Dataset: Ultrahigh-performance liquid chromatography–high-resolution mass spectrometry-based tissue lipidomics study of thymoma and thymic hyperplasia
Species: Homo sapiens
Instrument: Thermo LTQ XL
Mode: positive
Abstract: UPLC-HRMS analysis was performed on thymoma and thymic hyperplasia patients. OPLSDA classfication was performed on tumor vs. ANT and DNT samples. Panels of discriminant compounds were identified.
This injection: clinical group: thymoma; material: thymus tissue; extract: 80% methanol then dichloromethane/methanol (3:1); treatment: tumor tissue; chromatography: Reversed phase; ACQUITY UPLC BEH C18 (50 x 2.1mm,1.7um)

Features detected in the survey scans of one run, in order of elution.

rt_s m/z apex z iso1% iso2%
548 761.538 8.9e4 - - -
548 760.723 4.8e4 - - -
548 761.512 4.0e4 - - -
548 811.738 2.1e4 - - -
549 634.539 1.6e5 1 36 -
549 196.732 6.3e4 - - -
549 202.652 5.9e4 - - -
549 706.573 3.7e4 - - -
549 202.903 2.8e4 - - -
549 811.487 2.3e4 - - -
549 144.101 1.6e4 - - -
550 810.516 7.0e4 1 42 -
550 786.522 5.3e4 1 56 -
550 810.416 2.7e4 3 131 -
551 810.651 1.1e5 - - -
551 797.622 9.5e4 - - -
551 771.607 7.0e4 1 30 -
551 193.360 1.6e4 - - -
552 810.507 6.4e4 1 47 -
552 786.682 5.9e4 - - -
552 810.703 5.6e4 1 45 -
552 811.514 3.8e4 - - -
552 761.682 2.4e4 - - -
552 812.546 2.3e4 - - -
552 811.751 2.3e4 - - -
552 811.449 1.6e4 - - -
553 757.623 1.6e5 1 44 16
553 786.642 1.6e5 - - -
553 811.630 9.7e4 1 39 -
553 786.488 4.6e4 - - -
553 784.585 2.6e4 - - -
553 789.542 1.6e4 - - -
553 783.637 8.6e4 1 57 21
553 198.631 3.8e4 - - -
553 787.530 3.4e4 - - -
553 832.579 2.8e4 1 62 -
553 798.624 2.3e4 - - -
553 199.619 1.8e4 - - -
554 196.739 4.5e4 - - -
554 786.393 1.8e4 - - -
555 760.556 1.5e5 - - -
555 787.631 1.2e5 - - -
555 787.573 1.0e5 - - -
555 786.741 3.8e4 - - -
556 738.542 3.9e4 - - -
556 812.533 2.4e4 - - -
557 782.606 8.1e4 - - -
557 810.524 4.3e4 - - -
557 787.531 4.1e4 - - -
557 681.483 2.0e4 - - -
557 872.649 1.7e4 - - -
558 814.639 3.0e4 - - -
558 818.601 2.6e4 - - -
558 174.160 1.5e4 - - -
559 196.740 4.0e4 - - -
559 732.590 2.8e4 - - -
560 809.650 7.2e4 - - -
560 783.610 3.9e4 - - -
560 787.522 3.8e4 - - -
560 908.610 1.7e4 - - -
560 785.596 1.6e4 - - -
561 758.570 3.3e4 - - -
561 788.547 2.5e4 1 40 -
561 812.540 2.4e4 - - -
561 812.686 2.4e4 - - -
561 684.554 1.8e4 1 32 -
561 834.596 1.7e4 1 47 -
561 888.643 1.6e4 - - -
561 812.653 7.0e4 1 47 -
561 812.580 6.8e4 1 39 -
561 812.572 5.2e4 1 51 -
561 813.573 2.3e4 - - -
561 784.591 1.8e4 - - -
561 746.569 1.6e4 1 43 -
562 538.528 4.4e4 1 29 -
563 906.603 1.2e5 1 48 -
563 776.559 3.5e4 - - -
563 820.580 3.4e4 - - -
563 538.518 1.9e4 - - -
564 813.589 3.0e4 - - -
564 787.799 2.4e4 - - -
564 810.572 1.9e4 - - -
566 196.737 5.0e4 - - -
566 812.670 3.0e4 - - -
566 203.156 1.7e4 - - -
567 174.803 1.5e5 - - -
567 786.692 1.1e5 1 52 26
567 786.438 6.1e4 - - -
567 787.506 5.5e4 - - -
567 786.816 5.1e4 1 60 -
567 786.174 2.4e4 - - -
567 902.565 2.2e4 - - -
567 787.397 2.2e4 3 143 -
567 777.562 1.9e4 - - -
567 822.633 1.7e4 - - -
567 785.899 1.6e4 3 213 -
567 788.931 1.6e4 - - -
568 786.783 5.7e4 - - -
568 786.399 4.5e4 2 50 -
568 786.288 3.4e4 - - -
568 786.213 2.3e4 1 64 -
568 786.022 2.3e4 3 205 -
568 787.018 2.1e4 - - -
568 787.180 2.1e4 1 63 -
568 789.006 1.9e4 - - -
568 788.032 1.8e4 - - -
569 790.607 1.1e5 - - -
569 786.471 9.8e4 - - -
569 198.630 3.8e4 - - -
569 786.267 3.8e4 1 54 -
569 786.332 3.4e4 1 53 -
569 786.324 3.3e4 1 56 -
569 786.940 2.8e4 3 74 -
569 786.193 2.3e4 1 73 -
569 794.504 2.3e4 - - -
569 786.229 2.2e4 - - -
569 787.943 2.0e4 - - -
569 787.127 1.9e4 1 74 -
569 786.064 1.8e4 - - -
569 786.138 1.8e4 - - -
569 785.643 1.7e4 2 125 -
569 788.831 1.6e4 - - -
569 786.772 6.2e4 - - -
569 786.379 5.8e4 2 61 -
569 196.740 5.4e4 - - -
569 787.704 5.1e4 1 62 29
569 198.623 3.5e4 - - -
569 787.758 3.1e4 - - -
569 787.877 2.9e4 - - -
569 786.116 2.1e4 - - -
569 787.029 2.1e4 - - -
569 788.018 1.8e4 2 89 -
569 812.681 1.8e4 - - -
569 787.973 1.8e4 3 77 -
569 821.583 1.7e4 2 118 -
570 786.511 1.4e5 1 41 12
570 787.656 1.1e5 - - -
570 786.447 8.0e4 1 41 -
570 787.516 6.4e4 1 26 -
570 787.748 5.1e4 1 38 28
570 785.604 3.1e4 2 63 -
570 787.930 2.3e4 - - -
570 789.415 2.2e4 - - -
570 793.046 1.7e4 - - -
571 787.558 1.1e5 1 28 13
571 786.422 6.5e4 3 134 -
571 786.352 4.5e4 - - -
571 786.247 3.0e4 1 67 63
571 788.847 2.2e4 - - -
571 788.197 1.6e4 - - -
571 785.990 1.5e4 - - -
572 196.778 5.8e4 - - -
572 786.918 4.4e4 2 61 -
572 786.281 4.1e4 2 150 -
572 786.222 3.2e4 - - -
572 786.964 2.6e4 2 142 -
572 786.992 2.5e4 1 66 -
572 787.844 2.3e4 - - -
572 789.329 1.9e4 3 114 -
572 789.275 1.9e4 2 73 -
572 780.235 1.8e4 - - -
572 786.001 1.7e4 - - -
572 789.316 1.6e4 - - -
572 789.119 1.6e4 1 66 -
572 786.036 1.6e4 - - -
572 788.322 1.5e4 - - -
573 196.653 9.3e4 2 21 -
573 787.674 8.6e4 1 24 -
573 790.621 5.8e4 - - -
573 786.390 5.8e4 3 158 -
573 786.369 5.6e4 3 194 -
573 787.734 4.8e4 1 38 29
573 786.298 4.4e4 2 147 -
573 196.903 3.8e4 - - -
573 174.914 3.7e4 - - -
573 198.623 3.2e4 - - -
573 786.865 3.2e4 2 63 -
573 786.183 3.1e4 - - -
573 788.724 2.9e4 - - -
573 786.132 2.6e4 - - -
573 786.977 2.5e4 1 65 -
573 786.156 2.3e4 1 63 -
573 786.047 2.1e4 - - -
573 198.619 2.1e4 - - -
573 789.074 2.0e4 2 67 -
573 786.095 1.7e4 - - -
573 789.038 1.7e4 3 94 -
573 787.296 1.7e4 - - -
573 786.028 1.6e4 - - -
573 785.940 1.6e4 3 175 -
573 785.867 1.5e4 3 171 -
574 808.578 7.3e4 1 63 -
574 786.313 5.7e4 - - -
574 842.577 5.4e4 1 27 -
574 786.340 4.6e4 2 86 -
574 786.888 4.1e4 2 60 -
574 786.898 3.8e4 2 86 -
574 792.665 2.5e4 - - -
574 786.082 2.4e4 3 228 -
574 780.607 2.4e4 - - -
574 786.950 2.3e4 1 62 -
574 824.552 2.2e4 - - -
574 789.264 1.8e4 2 76 -
574 756.553 1.8e4 - - -
574 1190.884 1.8e4 2 86 -
575 786.405 6.2e4 3 116 -
575 788.568 5.4e4 - - -
575 196.737 5.1e4 - - -
575 787.766 4.1e4 - - -
575 786.852 3.6e4 2 66 -
575 789.168 2.6e4 2 82 -
575 787.112 2.0e4 - - -
575 786.096 1.9e4 - - -
575 786.012 1.8e4 - - -
575 785.964 1.8e4 - - -
575 786.056 1.7e4 - - -
575 791.609 1.6e4 - - -
576 797.587 2.3e4 2 106 -
576 786.305 4.2e4 2 104 -
576 786.927 3.2e4 2 94 -
576 786.910 2.9e4 3 78 -
576 787.283 2.1e4 2 139 -
576 786.073 1.8e4 - - -
576 788.993 1.7e4 2 129 -
576 787.007 1.7e4 1 79 -
576 787.203 1.7e4 - - -
576 788.060 1.6e4 3 84 -
576 787.140 1.6e4 3 189 -
577 786.831 3.7e4 1 54 -
577 692.521 3.4e4 1 45 -
577 788.659 3.1e4 - - -
577 787.885 2.7e4 2 50 -
577 788.677 2.4e4 - - -
577 786.121 1.9e4 - - -
577 787.035 1.6e4 3 133 -
577 788.781 1.6e4 - - -
577 787.046 1.5e4 - - -
578 198.629 3.1e4 - - -
578 825.615 2.2e4 - - -
579 965.704 2.0e4 - - -
579 786.195 1.8e4 - - -
580 787.456 2.5e4 - - -
581 738.542 1.3e5 1 57 14
581 786.529 1.0e5 - - -
581 749.588 8.5e4 - - -
581 658.538 4.5e4 1 43 -
581 786.388 2.3e4 - - -
581 786.338 1.6e4 - - -
582 196.741 4.3e4 - - -
582 753.562 2.9e4 - - -
582 618.051 1.7e4 - - -
583 810.650 3.6e4 - - -
583 172.685 2.0e4 - - -
583 786.863 1.8e4 - - -
583 172.797 1.7e4 - - -
583 764.560 1.5e4 - - -
584 788.573 3.8e4 - - -
584 660.554 1.4e5 1 32 12
584 796.635 2.9e4 - - -
585 768.590 1.7e5 - - -
585 720.543 1.1e5 1 18 -
585 729.605 5.5e4 - - -
585 824.612 4.0e4 - - -
585 196.743 3.9e4 - - -
585 170.792 3.6e4 - - -
585 528.511 2.5e4 - - -
585 718.566 2.2e4 - - -
585 718.517 1.6e4 - - -
586 769.522 6.5e4 1 33 -
586 540.533 6.5e4 1 40 -
586 770.590 1.8e4 - - -
586 627.490 1.6e4 - - -
586 746.624 1.6e4 - - -
587 768.635 3.0e4 - - -
587 710.570 2.5e4 1 52 -
587 198.630 2.3e4 - - -
587 627.503 2.1e4 - - -
588 750.601 1.4e5 1 36 -
588 728.602 1.3e5 - - -
588 768.510 7.8e4 - - -
588 768.446 3.8e4 1 45 -
588 684.554 2.3e4 - - -
588 786.738 1.8e4 - - -
589 769.584 8.1e4 - - -
589 768.610 7.0e4 1 40 15
589 768.485 6.6e4 1 47 -
589 772.564 3.9e4 - - -
589 192.141 3.5e4 - - -
589 786.679 3.0e4 - - -
589 770.520 1.6e4 - - -
590 769.534 1.1e5 - - -
590 769.642 1.6e4 - - -
591 170.681 1.3e5 - - -
591 820.617 1.3e5 1 69 -
591 795.589 2.2e4 - - -
591 758.606 2.1e4 - - -
591 192.391 1.6e4 - - -
591 121.122 1.4e5 - - -
591 170.792 1.2e5 - - -
591 790.532 3.4e4 1 48 -
591 627.510 3.2e4 1 57 37
591 628.502 2.6e4 - - -
591 577.501 2.0e4 - - -
591 769.427 1.6e4 - - -
591 628.530 1.6e4 - - -
592 591.563 1.4e5 1 17 -
593 768.454 3.8e4 - - -
593 768.651 3.7e4 1 63 -
593 797.575 1.8e4 - - -
594 768.658 4.6e4 1 50 -
594 627.500 4.1e4 - - -
594 198.629 2.5e4 - - -
594 768.359 2.2e4 - - -
594 770.534 2.1e4 - - -
594 577.488 1.5e4 - - -
594 786.489 1.5e4 - - -
595 768.582 1.5e5 1 42 -
595 768.341 1.5e4 - - -
596 132.101 1.4e5 - - -
596 777.616 5.4e4 1 29 -
596 384.346 2.9e4 - - -
596 627.522 1.7e4 - - -
596 603.503 1.5e4 - - -
597 530.322 1.7e4 1 30 -
598 888.644 7.1e4 1 43 16
598 826.628 5.8e4 1 47 -
598 786.544 1.6e4 - - -
599 784.583 1.5e5 1 38 27
599 776.614 1.3e5 - - -
599 635.618 6.4e4 - - -
600 145.169 1.9e4 - - -
600 718.595 1.7e4 1 45 -
601 609.602 1.1e5 1 40 -
601 862.628 6.3e4 1 45 -
601 636.621 2.7e4 - - -
601 820.580 2.6e4 - - -
604 821.583 1.7e4 - - -
605 552.533 2.8e4 - - -
605 196.742 2.6e4 - - -
606 504.511 2.0e4 - - -
606 688.203 1.6e4 - - -
608 814.559 2.7e4 - - -
609 812.725 3.8e4 - - -
610 812.543 7.7e4 1 44 -
610 908.618 4.4e4 1 53 -
610 196.748 3.3e4 - - -
610 812.779 3.1e4 1 46 -
610 812.753 3.0e4 - - -
610 616.576 2.8e4 1 40 -
610 812.834 2.1e4 1 49 -
610 813.782 1.9e4 - - -
610 813.576 1.0e5 - - -
610 540.533 6.6e4 1 38 -
610 812.500 5.1e4 1 46 -
610 812.741 4.9e4 1 45 -
610 813.694 4.3e4 - - -
610 812.490 4.1e4 1 45 -
610 812.358 2.1e4 - - -
610 812.315 2.0e4 - - -
610 688.194 1.9e4 1 46 -
611 755.566 2.0e4 - - -
611 198.629 1.9e4 - - -
611 815.312 1.6e4 1 64 -
611 813.016 1.6e4 - - -
612 813.669 5.9e4 - - -
612 812.527 5.6e4 - - -
612 812.516 5.3e4 1 48 -
612 816.623 5.3e4 1 16 -
612 914.658 2.5e4 - - -
612 812.385 2.4e4 3 176 -
613 744.520 3.8e4 1 36 -
613 790.591 3.0e4 - - -
613 841.637 2.8e4 - - -
613 811.611 2.5e4 - - -
613 203.282 1.8e4 - - -
613 812.294 1.7e4 2 135 -
613 606.529 1.6e4 - - -
614 813.644 1.3e5 1 27 7
614 203.156 4.8e4 - - -
614 834.594 4.3e4 1 64 -
614 796.607 3.3e4 - - -
614 813.712 3.3e4 - - -
614 196.740 3.3e4 - - -
614 203.407 2.4e4 - - -
614 790.521 2.4e4 - - -
614 812.324 2.1e4 2 113 -
614 812.948 2.0e4 2 55 -
614 812.367 1.8e4 2 82 -
615 817.574 7.7e4 - - -
615 750.590 6.0e4 1 19 19
615 772.574 3.5e4 - - -
615 603.511 2.6e4 1 53 -
615 813.724 2.3e4 - - -
615 198.631 2.2e4 - - -
615 812.336 1.9e4 2 97 -
615 812.895 1.9e4 - - -
615 813.766 1.7e4 - - -
615 812.281 1.7e4 1 56 -
615 813.803 1.6e4 - - -
616 754.564 1.3e5 - - -
